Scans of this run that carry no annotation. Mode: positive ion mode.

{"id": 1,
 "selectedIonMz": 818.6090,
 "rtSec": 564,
 "ms2": {"86.0614": 13, "104.0740": 16, "132.0751": 11, "146.9545": 30, "184.0510": 55, "613.5572": 9, "614.5577": 9, "635.5353": 26, "636.5435": 15, "759.5358": 86, "760.5378": 52, "761.5418": 12, "798.5945": 35, "799.5964": 21, "800.5964": 7, "815.5777": 14, "816.6031": 100, "818.6105": 84}}

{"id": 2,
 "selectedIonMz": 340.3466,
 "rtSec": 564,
 "ms2": {"69.0345": 2, "74.0220": 3, "85.0680": 2, "88.0400": 5, "102.0592": 10, "121.0696": 3, "124.0898": 2, "296.3174": 4, "301.0968": 2, "338.3367": 4, "340.3465": 100}}

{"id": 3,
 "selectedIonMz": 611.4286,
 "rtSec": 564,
 "ms2": {"84.9926": 4, "121.0695": 3, "177.1396": 4, "297.1956": 7, "311.1865": 8, "335.2456": 8, "337.1700": 9, "339.1793": 3, "353.1608": 6, "355.1783": 81, "356.1811": 20, "357.1956": 10, "359.2139": 4, "593.4173": 4, "608.6718": 6, "609.4294": 7, "609.6736": 5, "611.4277": 100}}

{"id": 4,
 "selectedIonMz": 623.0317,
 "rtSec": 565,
 "ms2": {"289.9291": 7, "331.9426": 10, "351.9495": 8, "353.9472": 4, "393.9628": 21, "395.9612": 4, "413.9698": 13, "415.9657": 11, "455.9824": 18, "457.9771": 5, "475.9894": 20, "477.9849": 37, "478.9824": 4, "540.0041": 91, "541.0064": 10, "558.0156": 28, "623.0313": 100}}

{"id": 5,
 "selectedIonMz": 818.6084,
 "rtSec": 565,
 "ms2": {"104.0751": 22, "132.0740": 9, "146.9552": 26, "184.0515": 76, "341.1965": 9, "613.5577": 14, "635.5382": 24, "636.5441": 11, "757.5171": 9, "759.5315": 100, "760.5367": 51, "761.5370": 11, "798.5921": 33, "799.5969": 18, "800.6015": 9, "815.5773": 14, "816.6018": 96, "818.6077": 88}}

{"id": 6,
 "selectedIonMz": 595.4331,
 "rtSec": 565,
 "ms2": {"147.0879": 3, "171.0956": 3, "184.8672": 3, "281.0374": 4, "299.0480": 5, "313.2619": 3, "314.2678": 3, "321.1622": 3, "337.1671": 9, "339.1841": 34, "340.1843": 6, "341.1962": 10, "355.0567": 3, "357.1970": 4, "580.5568": 3, "592.6710": 6, "593.4156": 31, "595.4308": 100}}

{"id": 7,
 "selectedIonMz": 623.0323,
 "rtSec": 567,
 "ms2": {"269.9228": 4, "289.9294": 6, "331.9426": 8, "351.9511": 7, "393.9630": 19, "413.9707": 12, "415.9656": 12, "455.9836": 17, "457.9792": 5, "475.9890": 18, "477.9847": 30, "540.0033": 86, "541.0053": 11, "558.0144": 31, "623.0316": 100}}

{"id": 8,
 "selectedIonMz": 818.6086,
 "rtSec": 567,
 "ms2": {"86.0615": 8, "104.0742": 22, "132.0731": 9, "146.9553": 31, "184.0509": 91, "613.5569": 17, "614.5579": 7, "635.5364": 25, "636.5431": 14, "757.5162": 7, "759.5325": 100, "760.5353": 68, "761.5374": 14, "798.5923": 27, "799.5989": 16, "815.5856": 8, "816.6042": 82, "818.6076": 86}}

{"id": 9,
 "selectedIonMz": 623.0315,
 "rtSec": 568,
 "ms2": {"289.9304": 4, "331.9418": 9, "351.9488": 7, "353.9463": 4, "393.9622": 14, "413.9710": 12, "415.9656": 10, "455.9816": 16, "457.9785": 5, "475.9888": 18, "477.9849": 31, "540.0035": 84, "541.0067": 10, "558.0155": 25, "623.0317": 100}}

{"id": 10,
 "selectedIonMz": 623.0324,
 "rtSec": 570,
 "ms2": {"269.9209": 4, "289.9295": 4, "331.9417": 8, "351.9505": 6, "353.9458": 4, "393.9624": 17, "413.9694": 12, "415.9662": 10, "455.9830": 16, "457.9767": 5, "475.9886": 18, "477.9852": 29, "478.9806": 4, "540.0037": 82, "541.0066": 9, "558.0152": 27, "623.0311": 100}}

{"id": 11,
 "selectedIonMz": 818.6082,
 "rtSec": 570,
 "ms2": {"86.0614": 4, "104.0739": 16, "132.0746": 9, "146.9543": 27, "184.0511": 85, "185.0556": 6, "613.5517": 13, "614.5551": 7, "635.5374": 26, "636.5437": 18, "759.5350": 100, "760.5372": 51, "761.5359": 13, "798.5930": 26, "799.5945": 9, "800.6007": 5, "816.6033": 69, "818.6075": 81}}

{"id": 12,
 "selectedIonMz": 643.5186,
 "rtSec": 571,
 "ms2": {"95.0518": 5, "245.2100": 4, "256.2452": 4, "262.2375": 67, "263.2410": 15, "264.2540": 5, "280.2485": 24, "281.2538": 5, "334.3016": 3, "339.1840": 3, "500.4789": 100, "501.4831": 35, "502.4895": 11, "518.4900": 91, "519.4947": 32, "520.5021": 11, "625.5061": 4, "641.4565": 5}}

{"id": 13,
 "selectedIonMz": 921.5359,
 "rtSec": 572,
 "ms2": {"305.9677": 13, "565.1979": 4, "583.2119": 4, "593.1947": 6, "625.2211": 100, "626.2244": 38, "627.2195": 35, "628.2197": 12, "642.2277": 8, "643.2323": 45, "644.2330": 17, "645.2317": 16, "646.2343": 6, "903.5215": 14, "904.5290": 9, "918.5522": 9, "919.5367": 6, "921.5345": 13}}

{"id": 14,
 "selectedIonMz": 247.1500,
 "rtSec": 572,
 "ms2": {"105.0377": 4, "107.0264": 11, "124.0573": 100, "125.0592": 4, "148.0608": 29, "165.0886": 14, "212.8603": 4}}

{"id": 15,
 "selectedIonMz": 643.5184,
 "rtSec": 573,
 "ms2": {"97.0682": 4, "245.2094": 5, "256.2451": 4, "262.2376": 77, "263.2407": 11, "264.2506": 7, "280.2493": 23, "281.2541": 5, "334.2980": 6, "339.1827": 9, "500.4788": 98, "501.4822": 44, "502.4908": 14, "518.4895": 100, "519.4932": 41, "520.5018": 14, "625.5054": 5, "641.4257": 5}}

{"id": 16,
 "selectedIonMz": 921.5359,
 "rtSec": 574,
 "ms2": {"305.9671": 10, "565.1990": 5, "583.2086": 6, "593.1912": 5, "625.2217": 100, "626.2244": 37, "627.2201": 42, "628.2234": 14, "642.2229": 9, "643.2348": 43, "644.2353": 20, "645.2299": 17, "903.5284": 11, "904.5184": 7, "905.5291": 4, "918.5385": 8, "919.5300": 6, "921.5381": 11}}

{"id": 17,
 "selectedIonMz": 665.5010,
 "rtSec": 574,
 "ms2": {"129.9741": 9, "147.9870": 74, "352.3091": 11, "375.2409": 29, "538.5199": 48, "539.5189": 12, "540.4743": 81, "541.4778": 30, "542.4799": 7, "558.4856": 100, "559.4841": 33, "560.4952": 11, "561.4991": 6, "609.4436": 6, "622.0443": 8, "662.4645": 6, "663.4796": 10, "665.4969": 83}}

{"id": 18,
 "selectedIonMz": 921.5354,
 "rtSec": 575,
 "ms2": {"305.9682": 9, "565.1949": 4, "583.2097": 6, "593.1910": 6, "625.2218": 100, "626.2247": 43, "627.2207": 35, "628.2224": 9, "642.2256": 11, "643.2325": 43, "644.2346": 19, "645.2310": 15, "903.5255": 12, "904.5275": 11, "905.5249": 8, "918.5358": 7, "919.5302": 6, "921.5374": 11}}

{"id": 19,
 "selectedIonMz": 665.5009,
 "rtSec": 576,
 "ms2": {"95.0544": 6, "129.9727": 20, "147.9877": 81, "159.0910": 6, "282.2719": 6, "284.7998": 10, "352.3121": 22, "538.5179": 39, "539.5251": 9, "540.4736": 70, "541.4789": 30, "542.4812": 7, "558.4829": 78, "559.4871": 35, "560.4955": 15, "622.0257": 12, "663.4697": 10, "665.5007": 100}}

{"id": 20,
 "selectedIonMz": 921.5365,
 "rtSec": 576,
 "ms2": {"305.9680": 9, "565.1985": 4, "583.2105": 5, "593.1940": 7, "625.2211": 100, "626.2242": 37, "627.2195": 36, "628.2241": 10, "642.2261": 9, "643.2324": 42, "644.2305": 18, "645.2280": 15, "646.2337": 5, "903.5274": 13, "904.5290": 8, "918.5425": 7, "919.5411": 4, "921.5383": 11}}

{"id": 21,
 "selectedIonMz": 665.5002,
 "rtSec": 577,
 "ms2": {"121.0708": 11, "129.9738": 9, "147.9877": 81, "282.2646": 8, "284.7980": 12, "300.2769": 12, "538.5142": 35, "539.5170": 11, "540.4730": 100, "541.4787": 45, "558.4847": 90, "559.4913": 37, "560.4930": 12, "599.4598": 9, "622.0333": 17, "663.4428": 13, "663.5018": 9, "665.5021": 92}}

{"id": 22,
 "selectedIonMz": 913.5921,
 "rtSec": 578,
 "ms2": {"104.0738": 2, "207.9759": 1, "305.9672": 4, "510.3871": 1, "517.2781": 1, "550.4900": 1, "657.3489": 2, "658.3493": 1, "659.3632": 7, "660.3693": 2, "683.5190": 2, "684.5272": 3, "773.5139": 1, "910.5449": 1, "910.6317": 1, "910.7175": 8, "911.7245": 6, "913.5918": 100}}

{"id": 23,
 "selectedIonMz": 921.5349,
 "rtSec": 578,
 "ms2": {"305.9686": 8, "565.2016": 5, "593.1934": 6, "625.2198": 100, "626.2244": 41, "627.2210": 35, "628.2249": 10, "642.2261": 10, "643.2321": 43, "644.2364": 18, "645.2285": 22, "646.2328": 7, "903.5281": 12, "904.5305": 6, "905.5291": 6, "918.5493": 6, "919.5497": 4, "921.5354": 14}}

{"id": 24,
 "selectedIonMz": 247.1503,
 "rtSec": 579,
 "ms2": {"83.0239": 4, "107.0269": 6, "124.0572": 100, "125.0630": 11, "135.9395": 5, "148.0600": 38, "165.0896": 9, "166.0911": 6}}

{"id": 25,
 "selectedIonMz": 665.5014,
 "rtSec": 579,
 "ms2": {"101.9376": 7, "129.9741": 21, "147.9865": 100, "300.2810": 8, "323.1866": 7, "538.5181": 37, "539.5156": 14, "540.4733": 69, "541.4772": 23, "542.4836": 8, "558.4815": 85, "559.4865": 29, "560.4938": 16, "599.4576": 10, "609.4413": 8, "622.0424": 16, "663.4662": 10, "665.5017": 95}}

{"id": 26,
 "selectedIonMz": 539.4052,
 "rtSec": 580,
 "ms2": {"93.0348": 2, "147.0904": 3, "159.0922": 3, "175.1233": 2, "209.1125": 3, "264.2548": 5, "282.2654": 23, "283.1547": 14, "283.2679": 5, "284.1525": 3, "299.2905": 4, "311.2860": 3, "499.2726": 3, "536.4323": 6, "536.6124": 16, "537.4331": 3, "537.6138": 7, "539.4042": 100}}

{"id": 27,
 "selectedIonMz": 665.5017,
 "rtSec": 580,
 "ms2": {"129.9754": 21, "147.9867": 100, "226.9339": 7, "284.7973": 14, "538.5151": 34, "539.5225": 12, "540.4725": 59, "541.4759": 23, "542.4822": 18, "558.4832": 74, "559.4904": 32, "560.4962": 22, "597.4526": 8, "609.4558": 9, "622.0224": 17, "662.5085": 12, "663.4669": 14, "665.4988": 90}}

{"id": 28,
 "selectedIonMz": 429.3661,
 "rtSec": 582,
 "ms2": {"137.0691": 5, "149.0693": 10, "159.0931": 8, "163.0865": 20, "165.0663": 100, "166.0692": 13, "173.0709": 5, "177.0687": 15, "178.0701": 6, "179.0820": 5, "187.0887": 5, "191.0846": 13, "205.1029": 16, "206.1074": 6, "219.1175": 6, "247.1545": 6, "427.2969": 10, "429.3707": 11}}

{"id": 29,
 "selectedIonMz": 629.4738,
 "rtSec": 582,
 "ms2": {"123.0877": 7, "143.0566": 6, "158.9395": 5, "159.0906": 5, "311.2036": 8, "317.1237": 7, "327.2183": 9, "341.1979": 10, "343.2099": 5, "351.1812": 7, "371.2108": 14, "373.2273": 50, "417.2941": 7, "581.4186": 6, "626.4401": 17, "626.5344": 10, "627.4531": 55, "629.4738": 100}}

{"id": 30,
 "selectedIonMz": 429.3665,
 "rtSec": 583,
 "ms2": {"123.0490": 6, "132.9666": 6, "135.0533": 9, "149.0697": 22, "158.9385": 8, "159.0934": 6, "163.0840": 7, "165.0668": 100, "166.0689": 18, "173.0741": 7, "177.0660": 15, "190.0756": 6, "191.0855": 12, "205.1017": 15, "233.1347": 12, "367.1757": 5, "427.2968": 11, "429.3669": 12}}

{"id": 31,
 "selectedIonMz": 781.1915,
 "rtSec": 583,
 "ms2": {"184.0510": 33, "223.0452": 5, "255.1893": 4, "262.2404": 6, "300.0475": 4, "339.1855": 6, "355.0582": 9, "356.0606": 8, "357.0608": 12, "360.0148": 5, "361.0168": 4, "518.4850": 7, "519.4929": 6, "611.4754": 6, "612.4651": 5, "723.5343": 10, "778.6808": 6, "781.1927": 100}}

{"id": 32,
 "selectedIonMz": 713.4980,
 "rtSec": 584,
 "ms2": {"184.0528": 2, "329.2000": 2, "355.1764": 2, "369.1926": 17, "370.1958": 5, "375.2945": 1, "387.2052": 6, "429.2181": 8, "430.2256": 2, "438.2974": 6, "652.5237": 3, "653.4816": 4, "654.4778": 2, "710.4904": 2, "710.5519": 2, "710.6302": 2, "711.5388": 2, "713.4980": 100}}

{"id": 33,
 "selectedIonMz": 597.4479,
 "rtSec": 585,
 "ms2": {"105.0401": 6, "177.1030": 7, "237.0965": 6, "277.1667": 19, "323.1925": 9, "327.2186": 12, "337.1565": 7, "339.1470": 7, "339.1814": 34, "340.1826": 7, "341.1978": 38, "342.2001": 16, "343.2133": 25, "344.2228": 6, "549.3860": 7, "594.4095": 17, "595.4300": 100, "597.4485": 75}}

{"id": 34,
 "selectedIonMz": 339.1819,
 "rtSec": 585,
 "ms2": {"107.0579": 23, "161.1139": 23, "175.1271": 24, "296.3136": 39, "337.1566": 22, "339.1807": 100}}

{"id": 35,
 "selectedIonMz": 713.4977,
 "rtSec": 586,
 "ms2": {"137.0688": 2, "175.1289": 3, "184.0492": 3, "297.1726": 2, "329.1884": 3, "369.1959": 20, "370.1957": 5, "387.2076": 3, "429.2163": 8, "430.2227": 3, "651.4713": 2, "653.4787": 6, "654.4802": 3, "710.5499": 4, "710.6380": 4, "711.5056": 4, "711.5655": 3, "713.4973": 100}}

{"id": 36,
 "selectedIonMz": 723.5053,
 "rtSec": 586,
 "ms2": {"147.0906": 2, "160.9968": 2, "184.0531": 12, "465.2552": 14, "466.2599": 4, "469.2748": 19, "470.2775": 5, "495.2938": 10, "496.2978": 3, "570.4479": 3, "571.4659": 12, "572.4749": 7, "573.4787": 3, "653.4797": 2, "685.4373": 6, "720.5089": 7, "721.5040": 23, "723.5061": 100}}

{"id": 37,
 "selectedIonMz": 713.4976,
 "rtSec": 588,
 "ms2": {"184.0525": 2, "259.1220": 2, "297.1685": 2, "303.1779": 2, "346.2666": 2, "369.1939": 15, "370.1974": 6, "387.1991": 3, "429.2210": 8, "430.2146": 2, "653.4755": 5, "654.5137": 2, "710.4763": 2, "710.6290": 5, "711.4637": 3, "711.5146": 2, "711.6277": 2, "713.4993": 100}}

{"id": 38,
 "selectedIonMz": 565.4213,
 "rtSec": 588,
 "ms2": {"145.0748": 3, "147.0894": 5, "149.0691": 4, "155.0602": 2, "163.0884": 5, "171.0953": 3, "184.8660": 2, "225.1432": 3, "282.2675": 6, "284.8043": 3, "299.2891": 3, "309.1712": 20, "310.1735": 3, "310.3010": 12, "311.1825": 3, "311.2432": 3, "327.3245": 3, "565.4200": 100}}

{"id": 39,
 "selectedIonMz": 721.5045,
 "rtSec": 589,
 "ms2": {"184.0511": 5, "187.1280": 3, "315.2174": 10, "316.2235": 2, "327.2195": 6, "463.2437": 7, "464.2417": 3, "465.2549": 49, "466.2597": 12, "467.2571": 3, "569.4513": 23, "570.4551": 10, "571.4677": 100, "572.4752": 35, "573.4784": 10, "718.5183": 3, "719.4882": 26, "721.5043": 81}}

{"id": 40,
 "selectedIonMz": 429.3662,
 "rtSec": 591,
 "ms2": {"109.0698": 6, "135.0520": 4, "149.0693": 11, "151.0511": 6, "163.0876": 25, "165.0310": 5, "165.0665": 100, "166.0711": 8, "167.0468": 23, "175.0885": 9, "177.0673": 17, "191.0851": 18, "205.1027": 13, "206.1076": 5, "219.1178": 5, "233.1352": 7, "427.2961": 6, "429.3649": 18}}

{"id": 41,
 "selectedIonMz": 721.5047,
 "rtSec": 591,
 "ms2": {"160.9952": 6, "184.0509": 20, "313.2101": 4, "315.2169": 12, "327.2189": 5, "463.2379": 9, "464.2480": 5, "465.2571": 52, "466.2594": 15, "467.2617": 4, "483.2699": 4, "569.4526": 51, "570.4534": 13, "571.4677": 100, "572.4711": 36, "573.4749": 8, "719.4897": 37, "721.5016": 78}}

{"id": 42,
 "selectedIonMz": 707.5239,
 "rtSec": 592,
 "ms2": {"280.1346": 1, "377.2017": 1, "449.2612": 6, "450.2686": 2, "451.2767": 20, "452.2791": 6, "453.2837": 1, "571.4694": 1, "633.4465": 1, "704.5638": 1, "705.5084": 35, "707.5244": 100}}

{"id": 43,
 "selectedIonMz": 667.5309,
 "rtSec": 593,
 "ms2": {"109.0698": 8, "137.0320": 100, "138.0355": 9, "147.9869": 8, "153.1011": 8, "163.0507": 7, "175.0513": 12, "175.1248": 9, "177.0689": 21, "189.0678": 18, "189.1406": 8, "203.0868": 14, "215.0856": 7, "271.1542": 13, "325.2053": 17, "411.2815": 29, "412.2865": 12, "558.4830": 7}}

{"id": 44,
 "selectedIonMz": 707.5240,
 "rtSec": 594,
 "ms2": {"280.1295": 1, "349.2047": 1, "377.2001": 4, "378.2053": 1, "449.2606": 15, "450.2650": 4, "451.2773": 25, "452.2799": 8, "453.2811": 2, "571.4662": 1, "605.4531": 2, "606.4600": 1, "633.4496": 4, "634.4543": 2, "635.4548": 1, "705.5092": 64, "707.5242": 100}}

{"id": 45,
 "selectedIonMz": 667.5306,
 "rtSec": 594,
 "ms2": {"109.0701": 10, "137.0320": 100, "138.0361": 10, "147.9872": 31, "175.0517": 9, "177.0665": 18, "189.0688": 15, "203.0848": 16, "271.1543": 10, "325.2040": 10, "411.2794": 28, "540.4702": 16, "541.4784": 9, "542.4910": 12, "558.4857": 19, "560.4980": 10, "622.0352": 12, "665.5024": 18}}

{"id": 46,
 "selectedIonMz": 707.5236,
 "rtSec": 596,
 "ms2": {"90.9420": 3, "284.7993": 3, "368.1819": 3, "377.1960": 4, "379.2173": 3, "449.2606": 8, "450.2668": 3, "451.2761": 22, "452.2777": 10, "453.2874": 4, "551.3353": 3, "565.4271": 3, "607.3830": 3, "608.3928": 3, "704.4735": 4, "705.4552": 6, "705.5083": 52, "707.5236": 100}}

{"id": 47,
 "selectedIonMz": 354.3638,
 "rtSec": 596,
 "ms2": {"74.0228": 3, "80.9126": 2, "262.0726": 2, "310.3313": 3, "312.3500": 4, "354.3620": 100}}

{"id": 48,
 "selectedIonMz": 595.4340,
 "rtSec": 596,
 "ms2": {"184.8680": 12, "185.0710": 10, "197.1141": 9, "226.9341": 11, "267.1588": 8, "310.3008": 8, "325.1976": 13, "327.2209": 8, "337.1664": 9, "338.1741": 9, "339.1807": 25, "340.1801": 8, "341.1946": 17, "343.2129": 15, "592.6757": 12, "593.4180": 28, "593.6774": 10, "595.4330": 100}}

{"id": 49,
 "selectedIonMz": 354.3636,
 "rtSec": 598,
 "ms2": {"69.0321": 3, "123.0500": 3, "228.2085": 3, "354.3628": 100}}

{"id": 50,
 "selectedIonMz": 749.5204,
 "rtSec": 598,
 "ms2": {"124.9687": 4, "184.0509": 78, "185.0548": 7, "325.2001": 10, "327.2168": 5, "361.2623": 8, "383.3621": 12, "493.2738": 7, "497.3089": 14, "498.3110": 5, "579.4360": 7, "581.4498": 16, "582.4471": 9, "612.4957": 12, "689.4858": 6, "746.5989": 9, "747.5184": 8, "749.5206": 100}}

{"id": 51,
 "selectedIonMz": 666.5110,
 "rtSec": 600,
 "ms2": {"147.9881": 11, "173.1065": 2, "355.2134": 17, "374.2959": 13, "375.2973": 3, "438.2971": 36, "439.3028": 8, "540.4730": 6, "542.4894": 3, "558.4847": 5, "560.5001": 4, "602.5129": 27, "603.5137": 13, "604.5173": 3, "611.4678": 9, "622.0298": 2, "664.4645": 2, "666.5118": 100}}

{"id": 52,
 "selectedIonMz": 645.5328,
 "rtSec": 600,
 "ms2": {"108.0158": 34, "262.2373": 61, "263.2397": 16, "264.2531": 44, "280.2486": 37, "352.3105": 100, "353.3173": 24, "416.3134": 35, "500.4792": 69, "501.4851": 22, "502.4966": 72, "503.4970": 28, "518.4895": 81, "519.4937": 20, "520.5035": 78, "521.5108": 24, "581.4475": 13, "643.4874": 21}}

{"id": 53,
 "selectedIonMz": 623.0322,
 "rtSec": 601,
 "ms2": {"125.9626": 5, "269.9207": 5, "289.9296": 7, "291.9246": 5, "331.9423": 12, "351.9503": 9, "393.9633": 21, "395.9596": 5, "413.9705": 15, "415.9649": 10, "455.9817": 16, "457.9779": 6, "475.9893": 24, "477.9857": 38, "540.0039": 91, "541.0076": 11, "558.0142": 31, "623.0321": 100}}

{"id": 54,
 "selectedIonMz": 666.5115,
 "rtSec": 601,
 "ms2": {"147.9883": 20, "283.1878": 4, "355.2162": 27, "374.2940": 14, "375.3004": 5, "438.2951": 28, "439.3015": 6, "540.4751": 7, "542.4891": 4, "558.4833": 7, "559.4848": 4, "560.4951": 5, "561.5058": 4, "602.5125": 28, "603.5169": 8, "611.4653": 21, "612.4972": 7, "666.5112": 100}}

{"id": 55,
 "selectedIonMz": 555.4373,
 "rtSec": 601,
 "ms2": {"134.0779": 7, "159.0928": 6, "193.0986": 6, "225.0242": 6, "296.3165": 12, "297.1641": 9, "299.1851": 58, "300.1859": 10, "300.3123": 6, "325.2012": 14, "355.0574": 6, "552.4114": 6, "552.6086": 24, "553.2877": 9, "553.4216": 20, "553.4880": 8, "553.6039": 16, "555.4377": 100}}

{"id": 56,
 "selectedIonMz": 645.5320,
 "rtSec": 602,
 "ms2": {"262.2370": 74, "263.2417": 17, "264.2528": 71, "280.2491": 38, "281.2534": 14, "352.3099": 46, "416.3163": 16, "500.4821": 95, "501.4818": 29, "502.4934": 81, "503.4960": 28, "518.4889": 90, "519.4919": 36, "520.5049": 100, "521.5074": 41, "579.4406": 15, "581.4460": 13, "643.4614": 39}}

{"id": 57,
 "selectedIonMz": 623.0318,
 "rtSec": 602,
 "ms2": {"125.9621": 5, "289.9295": 5, "290.9141": 5, "331.9424": 12, "351.9497": 10, "353.9458": 5, "367.1780": 6, "393.9629": 23, "413.9686": 14, "415.9654": 11, "455.9814": 20, "457.9789": 6, "475.9877": 21, "477.9849": 36, "540.0040": 89, "541.0042": 12, "558.0148": 31, "623.0322": 100}}

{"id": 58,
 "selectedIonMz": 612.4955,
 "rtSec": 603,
 "ms2": {"157.0732": 2, "281.2732": 2, "310.2962": 2, "352.3871": 2, "353.2006": 2, "357.2188": 2, "359.2195": 5, "609.3254": 2, "609.3611": 2, "609.4348": 7, "609.5024": 2, "609.6717": 5, "609.7507": 2, "610.0913": 2, "610.4387": 3, "610.4979": 2, "610.6846": 3, "612.4958": 100}}

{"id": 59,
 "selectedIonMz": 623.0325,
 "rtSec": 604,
 "ms2": {"289.9297": 6, "309.9406": 4, "331.9432": 9, "351.9493": 6, "353.9427": 4, "393.9627": 17, "413.9708": 13, "415.9647": 12, "455.9825": 14, "457.9787": 4, "475.9897": 18, "477.9844": 30, "478.9826": 4, "540.0035": 81, "541.0066": 11, "558.0154": 25, "559.0164": 4, "623.0323": 100}}

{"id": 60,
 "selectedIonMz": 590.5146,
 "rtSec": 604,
 "ms2": {"95.0523": 5, "105.0399": 5, "109.0691": 6, "133.0726": 7, "145.0761": 6, "159.0930": 6, "257.2088": 13, "274.2356": 9, "275.2248": 6, "280.2509": 10, "281.2548": 5, "313.2597": 9, "337.1666": 100, "338.1692": 16, "554.4930": 7, "587.4614": 7, "587.5505": 33, "588.5528": 15}}

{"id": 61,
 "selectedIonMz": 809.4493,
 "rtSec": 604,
 "ms2": {"158.9402": 1, "184.0524": 4, "196.0515": 3, "270.9735": 1, "313.2603": 2, "369.3452": 1, "415.3152": 1, "553.2029": 9, "554.2105": 3, "581.4542": 1, "583.2518": 7, "584.2544": 3, "585.2509": 1, "806.5776": 1, "806.6880": 1, "807.5649": 1, "807.7122": 1, "809.4490": 100}}

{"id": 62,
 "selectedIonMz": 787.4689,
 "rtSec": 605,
 "ms2": {"184.0497": 4, "230.9779": 2, "323.2094": 7, "324.2104": 3, "353.2563": 3, "508.2051": 3, "549.2300": 8, "561.4470": 100, "562.4510": 43, "563.4554": 6, "564.4425": 2, "579.2846": 8, "580.2723": 2, "603.4556": 2, "784.6317": 3, "785.5237": 2, "785.6158": 4, "787.4663": 16}}

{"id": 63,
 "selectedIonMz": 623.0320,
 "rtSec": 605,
 "ms2": {"287.9327": 4, "289.9300": 6, "290.9128": 4, "331.9427": 10, "351.9488": 8, "367.1779": 20, "393.9625": 20, "413.9690": 13, "415.9666": 13, "455.9814": 16, "457.9773": 5, "475.9894": 18, "477.9854": 32, "478.9838": 4, "540.0035": 87, "541.0045": 11, "558.0151": 25, "623.0312": 100}}

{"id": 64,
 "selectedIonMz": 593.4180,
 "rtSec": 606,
 "ms2": {"135.0531": 1, "280.2497": 1, "337.1665": 100, "338.1701": 25, "339.1754": 4, "355.1813": 1, "591.4305": 1, "593.4167": 13}}

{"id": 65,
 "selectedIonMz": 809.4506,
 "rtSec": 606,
 "ms2": {"184.0507": 4, "196.0552": 3, "210.1649": 3, "257.2161": 2, "415.3114": 3, "553.2043": 8, "554.2031": 3, "581.4512": 2, "583.2512": 12, "583.4652": 3, "641.4773": 3, "749.5368": 3, "805.6095": 4, "806.6072": 5, "807.5868": 4, "807.6577": 3, "807.7013": 3, "809.4505": 100}}

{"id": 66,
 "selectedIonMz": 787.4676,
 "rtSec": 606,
 "ms2": {"184.0519": 11, "323.2049": 7, "335.2544": 4, "353.2560": 7, "387.2462": 3, "508.2035": 9, "509.2054": 5, "549.2252": 5, "550.2310": 5, "561.4470": 100, "562.4481": 45, "563.4495": 9, "579.2678": 4, "580.4518": 4, "784.5655": 5, "785.5668": 7, "785.6257": 12, "787.4644": 18}}

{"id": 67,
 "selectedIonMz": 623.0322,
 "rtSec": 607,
 "ms2": {"289.9282": 5, "331.9427": 9, "333.9398": 4, "351.9502": 7, "367.1791": 30, "393.9613": 19, "395.9586": 5, "413.9695": 12, "415.9641": 12, "416.9536": 4, "455.9820": 17, "457.9791": 4, "475.9890": 19, "477.9852": 33, "540.0037": 89, "541.0045": 11, "558.0143": 23, "623.0322": 100}}

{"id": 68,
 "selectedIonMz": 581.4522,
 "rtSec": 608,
 "ms2": {"81.0349": 2, "93.0356": 3, "107.0541": 4, "121.0699": 3, "145.0733": 4, "159.0899": 3, "267.1967": 3, "282.2664": 4, "323.1870": 19, "324.1853": 3, "325.2010": 46, "326.2039": 13, "327.1786": 3, "327.2173": 8, "578.4271": 4, "578.5153": 4, "579.4375": 100, "581.4516": 72}}

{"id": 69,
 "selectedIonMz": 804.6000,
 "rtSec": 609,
 "ms2": {"184.0513": 1, "376.3073": 1, "476.1751": 1, "494.3116": 1, "526.2161": 1, "576.4895": 1, "577.5035": 1, "578.5128": 1, "625.5266": 1, "749.5374": 1, "786.6022": 1, "801.5683": 1, "801.6276": 1, "802.5555": 1, "802.6559": 1, "802.7139": 1, "804.6003": 100}}

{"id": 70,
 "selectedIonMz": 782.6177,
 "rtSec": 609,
 "ms2": {"81.0331": 13, "109.0698": 9, "131.0570": 9, "173.1095": 16, "179.1578": 16, "184.0479": 10, "231.1933": 9, "257.2101": 100, "258.2133": 20, "274.2390": 49, "275.2250": 23, "292.2530": 22, "328.3094": 34, "424.3699": 20, "561.4465": 10, "584.5370": 22, "602.5472": 16, "764.6147": 9}}

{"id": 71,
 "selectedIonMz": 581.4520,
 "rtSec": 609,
 "ms2": {"81.0355": 2, "133.0725": 4, "145.0754": 2, "147.0908": 3, "161.1079": 2, "173.1073": 2, "282.2625": 2, "307.1914": 9, "323.1880": 6, "324.1903": 3, "325.2021": 100, "326.2067": 23, "327.1785": 2, "327.2141": 10, "578.4990": 4, "579.4356": 26, "579.5202": 3, "581.4525": 63}}

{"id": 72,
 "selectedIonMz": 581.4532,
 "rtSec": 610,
 "ms2": {"95.0534": 2, "105.0369": 1, "107.0534": 1, "125.0665": 1, "147.0901": 2, "159.0928": 1, "161.1080": 2, "171.0922": 1, "307.1898": 8, "308.1924": 2, "323.1867": 4, "325.2023": 100, "326.2052": 23, "327.2133": 5, "578.4305": 2, "578.5016": 2, "579.4387": 15, "581.4520": 50}}

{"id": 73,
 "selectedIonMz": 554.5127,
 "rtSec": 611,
 "ms2": {"95.0522": 7, "109.0690": 10, "235.1898": 8, "252.2149": 28, "264.2557": 6, "266.2694": 26, "284.2806": 44, "285.2828": 10, "488.4766": 6, "500.4818": 7, "518.4890": 68, "519.4937": 29, "520.4940": 7, "536.5016": 100, "537.5043": 45, "538.5089": 10, "551.6328": 6, "552.6083": 8}}

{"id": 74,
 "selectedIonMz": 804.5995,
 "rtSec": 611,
 "ms2": {"184.0516": 6, "223.1139": 6, "383.3603": 8, "476.1809": 7, "496.1482": 6, "524.2020": 11, "526.2141": 12, "527.2231": 10, "528.1728": 14, "546.1816": 8, "576.4945": 48, "577.4913": 9, "578.4879": 7, "581.4544": 14, "801.6050": 15, "802.5802": 10, "802.6597": 12, "804.5984": 100}}

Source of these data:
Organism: Sarcophyton glaucum
Instrument: maXis
Study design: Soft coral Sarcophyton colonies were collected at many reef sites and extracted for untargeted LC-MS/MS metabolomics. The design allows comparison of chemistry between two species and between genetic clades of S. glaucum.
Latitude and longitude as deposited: 7.18 N, 134.36 E
Extract: dichloromethane-methanol (1:1)
Material: soft coral tissue, dried
Genotype: clade F
Method: C18 reverse phase, ESI positive, maXis
Data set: Sarcophyton coral samples from Palau
Accession: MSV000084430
